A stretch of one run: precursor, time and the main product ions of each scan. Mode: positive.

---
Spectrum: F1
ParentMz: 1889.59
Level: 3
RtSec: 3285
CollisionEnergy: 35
ions:
  1160.134: 5
  1255.443: 22
  1321.052: 8
  1676.324: 8
  1684.214: 8
  1776.733: 6
  1780.965: 9
  1792.296: 5
  1793.361: 12
  1801.385: 25
  1816.634: 17
  1818.987: 83
  1824.946: 25
  1830.382: 5
  1835.194: 7
  1839.928: 5
  1841.592: 5
  1846.409: 4
  1850.683: 14
  1857.707: 47
  1863.758: 5
  1871.328: 28
  1881.115: 83
  1882.125: 100
  1882.897: 43
  1885.891: 11

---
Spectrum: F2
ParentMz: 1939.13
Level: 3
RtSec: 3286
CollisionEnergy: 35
ions:
  1776.594: 3
  1805.355: 4
  1820.529: 2
  1824.367: 8
  1845.588: 3
  1860.613: 37
  1867.058: 3
  1869.561: 2
  1871.318: 8
  1872.601: 4
  1876.667: 10
  1882.106: 2
  1896.726: 8
  1901.523: 4
  1902.796: 3
  1903.445: 8
  1909.611: 36
  1913.252: 2
  1916.961: 7
  1917.979: 3
  1922.833: 100
  1924.817: 8
  1925.620: 2
  1927.079: 6
  1928.393: 3
  1931.760: 4
  1934.840: 9
  1935.824: 8

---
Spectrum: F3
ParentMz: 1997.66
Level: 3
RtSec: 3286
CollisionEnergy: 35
ions:
  1804.104: 2
  1831.370: 2
  1856.091: 5
  1870.253: 1
  1882.810: 2
  1884.145: 2
  1893.861: 1
  1898.629: 3
  1910.677: 2
  1912.097: 2
  1918.183: 100
  1920.341: 2
  1922.404: 2
  1925.612: 3
  1928.048: 6
  1934.867: 4
  1937.079: 18
  1943.833: 3
  1946.219: 3
  1952.079: 12
  1954.388: 7
  1957.954: 1
  1962.722: 2
  1971.145: 16
  1973.570: 8
  1987.128: 2
  1988.382: 2
  1992.171: 2

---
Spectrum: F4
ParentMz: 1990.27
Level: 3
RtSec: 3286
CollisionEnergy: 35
ions:
  1857.729: 5
  1871.223: 22
  1874.857: 6
  1880.100: 9
  1882.245: 4
  1885.695: 5
  1887.245: 25
  1894.849: 4
  1903.270: 3
  1915.258: 10
  1918.961: 11
  1931.715: 5
  1932.319: 100
  1932.964: 4
  1935.257: 4
  1954.364: 10
  1960.091: 4
  1962.895: 4
  1965.111: 4
  1969.717: 7
  1974.052: 31
  1978.102: 4
  1979.980: 32
  1981.915: 11
  1983.395: 21
  1984.200: 14
  1985.483: 32
  1986.659: 3

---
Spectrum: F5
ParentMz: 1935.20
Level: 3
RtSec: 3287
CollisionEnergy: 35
ions:
  1731.573: 22
  1767.712: 2
  1801.302: 3
  1810.191: 2
  1841.615: 3
  1845.437: 13
  1847.976: 4
  1849.592: 2
  1852.405: 2
  1864.659: 3
  1870.353: 23
  1878.357: 3
  1879.664: 3
  1888.952: 6
  1892.878: 2
  1893.878: 4
  1895.672: 100
  1899.479: 6
  1901.990: 59
  1903.214: 4
  1906.086: 3
  1907.365: 6
  1909.982: 41
  1915.119: 35
  1922.597: 4
  1925.402: 33
  1928.508: 12
  1929.480: 2

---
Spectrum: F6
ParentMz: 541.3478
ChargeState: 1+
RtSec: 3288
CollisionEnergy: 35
ions:
  457.389: 22
  469.362: 2
  487.352: 21
  505.416: 13
  523.363: 100

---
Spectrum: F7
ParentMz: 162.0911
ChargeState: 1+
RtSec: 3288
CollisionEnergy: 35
ions:
  143.974: 100

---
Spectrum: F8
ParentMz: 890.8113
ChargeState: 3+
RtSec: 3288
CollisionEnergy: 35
ions:
  855.695: 10
  1049.663: 4
  1817.971: 3
  1874.995: 3
  1883.911: 6
  1894.440: 9
  1911.801: 36
  1913.601: 6
  1916.562: 14
  1919.602: 3
  1936.200: 4
  1936.902: 9
  1945.197: 15
  1963.241: 27
  1965.667: 12
  1966.771: 27
  1970.818: 22
  1978.531: 9
  1979.689: 8
  1982.182: 43
  1983.056: 100
  1986.576: 16
  1989.386: 29
  1990.954: 66
  1992.779: 19
  1994.076: 8
  1995.662: 3
  1998.740: 5

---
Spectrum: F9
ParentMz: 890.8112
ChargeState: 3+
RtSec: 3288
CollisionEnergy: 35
ions:
  598.280: 8
  685.880: 20
  855.648: 55
  910.748: 6
  933.632: 7
  1114.473: 13
  1195.648: 6
  1830.033: 9
  1871.388: 15
  1904.045: 20
  1904.709: 19
  1910.110: 30
  1926.649: 10
  1928.344: 10
  1934.590: 32
  1945.182: 28
  1949.115: 25
  1960.224: 6
  1961.188: 10
  1964.668: 8
  1980.623: 16
  1983.392: 10
  1990.203: 49
  1991.441: 8
  1993.277: 32
  1994.776: 100
  1996.190: 54
  1998.347: 86

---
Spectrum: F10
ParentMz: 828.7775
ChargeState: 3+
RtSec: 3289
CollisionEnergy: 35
ions:
  685.606: 5
  760.010: 5
  803.552: 17
  1032.486: 3
  1114.410: 5
  1370.497: 4
  1767.000: 8
  1829.621: 4
  1869.068: 5
  1885.327: 4
  1901.549: 5
  1902.927: 15
  1925.604: 6
  1943.766: 9
  1948.055: 8
  1951.625: 5
  1955.586: 19
  1962.556: 4
  1964.967: 7
  1970.211: 26
  1971.343: 4
  1979.636: 7
  1982.996: 100
  1984.045: 4
  1986.837: 9
  1988.229: 27
  1996.190: 17
  1998.319: 26

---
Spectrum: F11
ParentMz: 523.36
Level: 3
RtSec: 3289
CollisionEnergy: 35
ions:
  342.266: 1
  439.437: 4
  445.369: 3
  451.457: 3
  457.424: 100
  469.438: 11
  487.353: 84
  505.382: 33

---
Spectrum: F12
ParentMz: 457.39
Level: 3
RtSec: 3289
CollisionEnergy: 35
ions:
  149.898: 2
  344.408: 2
  422.371: 2
  439.359: 100

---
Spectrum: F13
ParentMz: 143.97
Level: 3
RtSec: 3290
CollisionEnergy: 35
ions:
  117.006: 100
  126.840: 10
  128.019: 2
  131.844: 2

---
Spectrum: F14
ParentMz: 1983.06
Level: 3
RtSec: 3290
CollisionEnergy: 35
ions:
  595.058: 4
  1709.374: 11
  1811.540: 6
  1887.154: 9
  1889.607: 6
  1896.952: 30
  1899.519: 25
  1905.859: 4
  1911.908: 16
  1916.464: 9
  1918.496: 4
  1922.871: 8
  1923.475: 21
  1931.847: 6
  1932.600: 7
  1934.575: 23
  1936.008: 18
  1939.735: 15
  1954.190: 100
  1960.412: 23
  1961.104: 9
  1964.216: 85
  1965.002: 7
  1973.603: 12
  1975.794: 4
  1976.396: 65
  1978.372: 64
  1980.180: 15

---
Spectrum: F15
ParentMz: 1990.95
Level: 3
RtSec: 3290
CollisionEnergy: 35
ions:
  1731.535: 4
  1820.353: 13
  1846.367: 4
  1852.160: 8
  1872.725: 20
  1887.445: 12
  1897.827: 11
  1906.091: 26
  1915.107: 19
  1919.860: 8
  1925.632: 15
  1932.110: 14
  1935.162: 15
  1941.794: 9
  1949.336: 16
  1950.401: 100
  1953.131: 13
  1955.437: 4
  1956.205: 11
  1957.494: 16
  1968.801: 6
  1975.538: 8
  1978.279: 32
  1979.776: 37
  1983.528: 4
  1984.508: 4
  1985.969: 5
  1989.264: 8

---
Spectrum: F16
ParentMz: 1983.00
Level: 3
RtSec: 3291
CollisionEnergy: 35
ions:
  1793.571: 7
  1824.057: 5
  1829.794: 4
  1841.161: 4
  1885.305: 11
  1890.420: 4
  1894.333: 17
  1898.158: 11
  1903.981: 13
  1909.247: 10
  1910.423: 4
  1911.937: 7
  1925.237: 12
  1939.780: 36
  1940.411: 21
  1941.949: 3
  1944.929: 62
  1947.707: 62
  1954.598: 6
  1956.412: 18
  1965.291: 13
  1967.448: 100
  1968.779: 3
  1974.148: 17
  1975.189: 4
  1976.647: 18
  1979.288: 5
  1980.015: 3

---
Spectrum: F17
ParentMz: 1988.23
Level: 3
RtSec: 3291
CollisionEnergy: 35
ions:
  1743.906: 3
  1832.486: 19
  1853.205: 4
  1868.963: 12
  1880.739: 4
  1889.120: 10
  1897.307: 5
  1902.867: 3
  1903.740: 23
  1909.188: 12
  1910.722: 9
  1915.700: 26
  1919.624: 3
  1921.987: 20
  1927.464: 5
  1943.007: 16
  1944.624: 6
  1955.370: 3
  1957.531: 15
  1966.301: 3
  1969.973: 4
  1974.199: 100
  1975.987: 10
  1978.038: 7
  1978.950: 3
  1979.691: 5
  1985.563: 95
  1986.465: 6

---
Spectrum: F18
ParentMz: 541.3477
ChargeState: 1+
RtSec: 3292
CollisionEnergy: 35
ions:
  451.349: 1
  457.408: 21
  469.454: 2
  487.417: 21
  505.329: 14
  523.363: 100

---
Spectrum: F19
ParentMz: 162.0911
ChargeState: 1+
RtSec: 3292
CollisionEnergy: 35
ions:
  143.972: 100

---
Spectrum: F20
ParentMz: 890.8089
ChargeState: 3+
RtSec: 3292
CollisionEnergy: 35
ions:
  686.024: 7
  849.780: 7
  855.728: 34
  859.000: 5
  870.725: 6
  1032.699: 5
  1113.850: 5
  1206.559: 4
  1300.607: 9
  1370.615: 6
  1815.056: 15
  1829.368: 6
  1830.295: 6
  1834.315: 10
  1883.830: 10
  1926.039: 19
  1929.556: 8
  1954.341: 5
  1960.291: 24
  1963.090: 5
  1973.437: 19
  1974.806: 29
  1983.349: 5
  1987.944: 6
  1990.015: 7
  1992.024: 8
  1993.314: 4
  1999.760: 100

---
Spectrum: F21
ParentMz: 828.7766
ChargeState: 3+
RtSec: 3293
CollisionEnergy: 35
ions:
  685.835: 3
  803.739: 8
  816.915: 3
  878.172: 4
  908.654: 2
  1032.646: 3
  1036.033: 2
  1114.567: 7
  1859.914: 4
  1868.047: 3
  1877.592: 15
  1914.118: 12
  1931.240: 100
  1956.082: 5
  1956.922: 6
  1959.248: 3
  1962.429: 3
  1963.136: 4
  1966.399: 8
  1975.427: 28
  1977.314: 30
  1982.275: 5
  1985.430: 19
  1988.614: 2
  1990.550: 2
  1991.310: 3
  1997.857: 5
  1999.613: 8

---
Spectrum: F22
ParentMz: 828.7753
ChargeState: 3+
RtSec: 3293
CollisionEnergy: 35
ions:
  637.311: 8
  810.233: 11
  811.294: 10
  971.795: 7
  1777.169: 12
  1858.309: 10
  1892.494: 10
  1898.992: 42
  1908.341: 8
  1910.794: 13
  1914.649: 23
  1920.790: 78
  1939.036: 6
  1939.953: 33
  1942.578: 10
  1952.288: 64
  1953.411: 25
  1954.210: 32
  1957.575: 16
  1967.670: 24
  1969.850: 30
  1974.782: 57
  1975.699: 37
  1976.371: 76
  1977.348: 41
  1982.284: 7
  1986.763: 100
  1989.140: 16

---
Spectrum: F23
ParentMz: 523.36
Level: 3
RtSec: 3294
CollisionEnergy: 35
ions:
  379.378: 1
  439.374: 3
  445.419: 4
  451.411: 3
  457.338: 100
  469.434: 12
  487.346: 77
  505.287: 31

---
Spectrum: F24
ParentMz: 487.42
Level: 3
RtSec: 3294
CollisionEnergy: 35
ions:
  342.263: 3
  451.343: 70
  457.340: 1
  469.444: 100

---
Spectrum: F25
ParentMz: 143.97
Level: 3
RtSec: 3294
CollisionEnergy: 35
ions:
  117.053: 100
  127.304: 2

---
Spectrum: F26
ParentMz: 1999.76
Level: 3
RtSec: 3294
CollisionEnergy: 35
ions:
  1498.349: 6
  1741.616: 6
  1859.066: 4
  1891.466: 18
  1902.124: 7
  1922.095: 6
  1926.677: 13
  1929.178: 11
  1930.426: 42
  1933.685: 7
  1936.128: 40
  1938.595: 11
  1945.816: 14
  1948.446: 20
  1962.050: 28
  1965.721: 9
  1967.388: 100
  1968.542: 30
  1970.652: 16
  1974.092: 8
  1974.998: 4
  1976.643: 5
  1982.845: 19
  1984.669: 5
  1986.709: 26
  1992.425: 5
  1994.349: 61
  1996.562: 61

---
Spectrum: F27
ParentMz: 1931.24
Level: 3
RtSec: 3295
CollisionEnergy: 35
ions:
  940.670: 23
  1204.128: 10
  1726.853: 23
  1756.795: 38
  1781.355: 9
  1797.894: 12
  1825.593: 9
  1826.618: 24
  1827.648: 57
  1840.376: 74
  1843.479: 39
  1855.021: 8
  1857.913: 9
  1868.435: 39
  1872.820: 19
  1874.927: 74
  1886.963: 11
  1892.769: 28
  1896.703: 15
  1900.014: 10
  1901.248: 74
  1909.216: 31
  1910.148: 17
  1914.230: 51
  1915.952: 15
  1917.654: 100
  1921.661: 25
  1925.045: 14

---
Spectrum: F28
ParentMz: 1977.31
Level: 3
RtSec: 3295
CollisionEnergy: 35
ions:
  1728.304: 10
  1764.821: 19
  1784.853: 16
  1789.366: 11
  1833.280: 7
  1839.427: 14
  1846.143: 14
  1877.920: 5
  1886.008: 7
  1890.625: 5
  1893.026: 14
  1900.896: 54
  1905.408: 7
  1909.075: 13
  1918.684: 44
  1919.936: 23
  1926.594: 88
  1935.114: 24
  1940.069: 84
  1942.308: 50
  1952.276: 10
  1955.456: 11
  1958.875: 100
  1962.749: 10
  1964.376: 77
  1968.624: 11
  1970.878: 5
  1973.691: 48

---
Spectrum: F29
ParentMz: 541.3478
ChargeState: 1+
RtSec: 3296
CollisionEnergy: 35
ions:
  457.439: 23
  469.363: 3
  487.388: 22
  505.339: 14
  523.385: 100

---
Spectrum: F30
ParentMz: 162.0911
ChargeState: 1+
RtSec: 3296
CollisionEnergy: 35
ions:
  143.978: 100

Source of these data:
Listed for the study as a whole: food metagenome, blank sample
Acquired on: LTQ-FT (Thermo Fisher Scientific)
This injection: organism: food metagenome; food: Bread
Data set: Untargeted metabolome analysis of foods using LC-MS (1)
